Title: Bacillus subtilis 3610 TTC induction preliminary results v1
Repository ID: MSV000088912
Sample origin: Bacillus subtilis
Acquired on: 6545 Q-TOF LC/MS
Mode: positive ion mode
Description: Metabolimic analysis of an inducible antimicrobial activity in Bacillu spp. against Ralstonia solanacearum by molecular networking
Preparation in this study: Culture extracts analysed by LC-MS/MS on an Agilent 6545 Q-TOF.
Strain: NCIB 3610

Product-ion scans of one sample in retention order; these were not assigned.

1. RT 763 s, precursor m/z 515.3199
80.0718  123
87.9548  117
105.9254  194
124.9195  164
175.0994  228
175.1141  89
188.1144  126
198.1447  140
215.0097  103
220.9357  89
284.3312  668
286.6913  133
346.1902  145
383.7708  87
412.0288  122
461.2766  154
492.4649  393
492.4943  135
515.3232  999

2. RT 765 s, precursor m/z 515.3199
89.8921  134
121.0517  379
271.1867  166
284.3306  122
299.3431  113
313.2753  370
327.1940  117
331.1002  312
331.1145  144
332.3320  201
335.0274  146
352.2615  122
429.3796  157
431.3834  158
437.3630  180
449.7025  115
473.3948  268
474.3995  151
515.3185  999

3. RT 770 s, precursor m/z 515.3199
55.0662  202
56.0795  69
85.8859  126
90.0217  64
102.0542  124
116.8495  130
131.8634  112
179.0213  90
183.8745  224
194.0702  122
194.1571  92
265.7608  106
399.6704  68
468.0842  69
476.3639  204
476.3855  77
486.1875  87
515.3199  999

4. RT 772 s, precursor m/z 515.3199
63.9000  172
70.0434  158
97.0892  196
98.0699  193
107.0505  160
121.0506  427
135.0831  159
169.0659  158
202.8951  193
224.1280  193
225.0416  178
233.1939  212
241.2198  166
281.0466  188
282.2448  202
284.3329  183
317.2052  173
337.1812  183
357.2955  178
369.3502  190
386.3928  184
389.9573  154
411.2485  163
419.2633  160
515.3207  999

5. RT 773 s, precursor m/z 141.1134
61.9093  149
61.9144  169
70.9039  182
83.0616  824
85.0746  999
85.0924  175
90.9421  231
90.9546  140
98.0693  197
103.1252  308
137.0125  606
137.0203  293
141.1114  967

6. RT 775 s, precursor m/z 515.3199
72.9352  259
90.0634  303
125.0302  273
226.0472  311
229.1952  218
231.8724  219
281.0477  278
286.1527  230
298.0796  317
313.2717  266
315.8250  302
318.2430  250
320.2582  267
324.2162  227
342.2718  221
361.0018  261
395.2751  289
415.2617  266
419.0748  322
437.1898  230
443.8491  225
475.4084  279
511.2795  237
512.4216  225
515.3191  999

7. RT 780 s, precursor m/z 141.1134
54.0698  214
58.9827  283
65.0079  153
65.0411  400
67.9350  848
67.9497  146
85.0763  910
85.0900  146
85.0964  142
94.9387  167
121.0298  999
121.0524  135
131.9674  175
131.9896  159
141.1165  583

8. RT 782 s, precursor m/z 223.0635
69.0347  367
69.0404  186
93.0334  508
93.0445  145
121.9500  106
124.0572  113
149.0253  619
149.0392  108
151.1439  80
172.2095  98
196.9736  180
207.0376  122
209.0102  999
209.0444  106
211.8320  83

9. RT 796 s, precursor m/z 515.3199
88.9322  71
119.0904  66
127.1470  66
141.1137  123
149.0226  117
151.0615  81
163.0755  61
175.1480  75
207.1017  72
225.0424  62
228.2315  71
262.1781  67
263.2358  98
263.2489  54
284.3283  111
326.3803  58
331.2832  174
383.1997  66
387.7467  58
441.2921  70
473.3969  66
474.4032  53
485.3585  68
498.4004  82
507.5170  69
510.3569  90
510.4917  61
515.3201  999

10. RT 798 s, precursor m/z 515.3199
61.0108  66
121.0514  144
142.9647  66
149.0255  155
163.1457  60
166.0863  84
199.1888  66
228.2039  64
237.2198  75
281.2522  58
285.2190  95
301.1382  59
313.2728  106
313.2835  77
331.2876  98
355.0721  72
371.0967  76
383.2069  69
407.2354  95
413.2682  59
486.3541  71
490.4261  140
507.5363  62
515.3195  999

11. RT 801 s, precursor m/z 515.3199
76.9433  392
107.0882  452
108.9427  455
121.0499  444
134.0598  772
143.0851  486
145.1017  456
279.0909  476
282.2830  408
301.1396  505
332.3281  491
383.2015  803
421.3044  428
469.3265  468
472.3902  491
507.1684  430
513.3168  392
515.3235  999

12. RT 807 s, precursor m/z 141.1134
68.0425  236
75.0062  264
85.0747  588
85.9646  291
98.0721  773
112.0867  999
129.1096  386
141.1130  701

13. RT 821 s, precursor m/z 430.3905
57.0559  224
76.9443  239
121.0284  202
121.0523  260
149.0226  162
150.0442  177
180.0828  161
223.2064  247
235.2052  207
240.2667  192
269.2644  191
311.2969  419
362.1874  254
385.3523  164
386.3734  160
399.2485  298
403.2375  171
406.2896  171
430.3905  999

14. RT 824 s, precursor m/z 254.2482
65.0480  413
97.1005  330
98.0588  353
109.1406  319
121.9642  653
141.1155  999
141.1310  252
160.9869  371
228.1859  252
232.9663  467
233.0685  234
237.1847  289

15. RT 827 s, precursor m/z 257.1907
84.0259  132
85.0777  210
112.8657  218
112.8756  129
113.8814  252
215.1640  170
215.1753  141
239.0651  194
245.2031  152
247.9045  204
247.9142  190
257.1922  999

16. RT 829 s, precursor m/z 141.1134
79.9699  706
85.0763  999
109.0602  894
141.1107  729

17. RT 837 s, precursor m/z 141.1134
59.0909  414
69.0448  547
79.9387  399
121.0523  999
128.0634  429
129.1676  436
141.1155  883

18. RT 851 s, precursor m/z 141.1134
51.9869  668
51.9937  407
85.0762  725
85.0861  287
117.0505  229
141.1118  999

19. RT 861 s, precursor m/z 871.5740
80.9394  216
100.9567  146
106.0639  195
106.0863  240
112.1184  155
121.0529  227
123.0757  151
134.0592  152
141.1136  355
181.9326  181
189.8729  148
309.2067  217
338.3410  185
371.1016  221
386.3837  295
432.1414  146
473.4032  196
518.9144  217
558.3690  196
607.5681  152
608.6423  190
622.5792  263
628.4731  177
629.1973  164
641.5131  217
644.9680  212
647.4697  192
663.6071  204
683.6049  184
684.1962  170
702.0101  212
744.4086  170
744.5182  163
751.8242  213
809.7159  174
871.5701  999

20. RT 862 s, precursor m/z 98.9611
57.0208  164
70.9331  999
92.9256  224

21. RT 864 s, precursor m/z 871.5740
72.8815  82
118.9448  80
141.1153  82
218.1356  111
281.0525  230
299.2609  92
333.1658  75
357.2947  88
386.3853  249
421.2739  92
439.3765  91
455.1853  104
528.1915  74
549.4807  80
550.4221  89
571.5344  140
574.4247  80
605.7711  99
607.5584  81
628.3772  105
660.9155  88
702.9565  81
731.2910  79
750.6249  84
753.7254  112
760.5841  78
778.3600  88
790.6469  96
805.5902  87
809.9664  125
813.5721  96
823.6490  88
832.6951  100
832.7203  83
844.8606  112
871.5728  999

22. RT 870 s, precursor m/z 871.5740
121.0506  318
141.1155  267
159.0291  166
213.2077  217
215.2605  153
332.3368  216
383.3768  170
419.3096  181
439.3219  186
466.0365  151
535.5071  160
540.3563  186
593.2691  194
623.4072  186
628.2266  194
650.6479  171
663.4537  175
670.6887  169
673.5712  168
686.1870  209
687.9907  212
705.5779  168
713.8813  157
746.5667  160
749.6199  199
765.6519  185
790.5858  231
795.6355  224
813.5660  149
858.7226  190
859.0833  209
860.7039  158
871.5761  999

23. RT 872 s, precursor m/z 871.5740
90.9458  104
121.0519  208
121.0631  130
194.1183  111
271.2060  105
278.2823  106
296.2617  102
354.3617  128
407.7110  135
425.2077  112
473.4043  101
532.4727  105
566.4647  109
626.8416  134
628.4936  129
632.6357  127
633.6361  135
641.9269  139
646.4800  125
651.4797  135
660.6180  120
663.4490  119
702.2100  224
711.6296  110
711.6506  105
742.6721  103
763.6369  112
784.6500  116
785.3696  116
789.6308  117
812.6456  110
813.5562  236
825.6637  100
837.4870  112
862.7970  135
871.5709  999

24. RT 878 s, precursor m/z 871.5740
237.2255  157
263.2323  156
294.1803  196
297.0823  188
299.2594  273
323.2745  155
338.3414  176
355.0708  390
392.3184  151
442.3491  153
445.1201  180
491.4335  166
509.8375  162
586.4531  176
589.5984  150
613.5219  180
615.5028  173
628.3721  165
665.0496  155
673.2925  210
685.4758  196
686.1789  172
687.5692  180
691.2452  209
695.4047  162
709.6099  259
710.6268  183
720.2222  207
732.1254  210
769.8827  174
775.3381  181
799.5729  168
820.1719  160
834.5916  163
864.6933  176
871.5760  999

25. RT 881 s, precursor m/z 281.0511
60.0908  61
73.0467  320
73.0581  49
73.0635  61
83.9590  46
93.0715  257
93.0881  46
192.9802  75
192.9898  82
199.7707  76
213.7695  49
225.0443  118
252.7908  93
265.0209  257
265.0333  95
266.9940  59
267.0056  50
271.1368  63
279.0758  84
279.0905  57
281.0502  999

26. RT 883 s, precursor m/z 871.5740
121.0519  138
124.0808  160
142.1575  155
175.1524  172
277.2539  133
297.0869  138
323.2939  134
338.3426  130
341.0150  156
371.1009  132
374.2986  119
386.3838  155
388.3913  141
398.3837  118
515.4174  117
537.3986  141
538.4028  169
547.4610  122
557.7411  146
590.5922  138
593.2771  139
593.2885  129
607.5609  120
611.1842  129
664.4607  137
676.1866  155
679.4385  117
684.6142  126
704.2101  119
707.4564  117
742.6713  165
748.6295  125
749.6166  190
760.2030  187
866.7609  117
871.5717  999

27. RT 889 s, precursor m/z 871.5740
121.0508  103
147.1180  89
173.1326  92
194.1162  106
284.3363  104
473.3977  112
491.3594  100
491.3821  96
510.4913  85
533.2570  107
593.2869  141
593.5936  121
608.6362  80
617.4869  82
627.5349  112
634.6461  102
638.6479  97
643.4295  100
652.7401  101
653.6487  88
663.6797  100
683.5010  100
687.4462  83
692.5991  89
694.5289  85
704.2156  118
708.6138  80
714.4529  85
718.6703  89
748.5742  82
749.5989  91
788.5929  124
815.5967  84
847.5310  94
865.7195  81
871.5760  999

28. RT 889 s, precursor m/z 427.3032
54.0424  119
69.9676  488
69.9748  242
69.9834  108
80.0191  100
85.0762  242
86.0142  150
103.9030  213
103.9096  132
134.0491  112
141.1139  999
141.1263  466
141.1360  253
143.0354  142
184.0136  106
269.8354  906
269.8660  250
405.7880  338
405.8053  93
427.3056  991

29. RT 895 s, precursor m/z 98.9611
58.9372  999
62.0709  957

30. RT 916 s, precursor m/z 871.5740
167.0342  70
174.1854  79
222.0949  78
242.1612  78
261.2121  77
279.2340  66
282.2790  105
294.3146  69
338.3439  165
369.3532  85
371.0968  73
463.3735  79
473.4006  84
593.2873  132
663.4589  127
684.6177  84
690.6418  69
705.7147  78
710.6245  165
711.6304  68
712.6447  102
715.5818  196
715.5997  86
736.6393  116
745.5943  67
760.2000  70
767.1136  78
770.5865  109
795.4617  69
812.6544  88
812.6705  87
813.5696  175
814.5714  66
837.6575  73
859.6167  69
871.5751  999
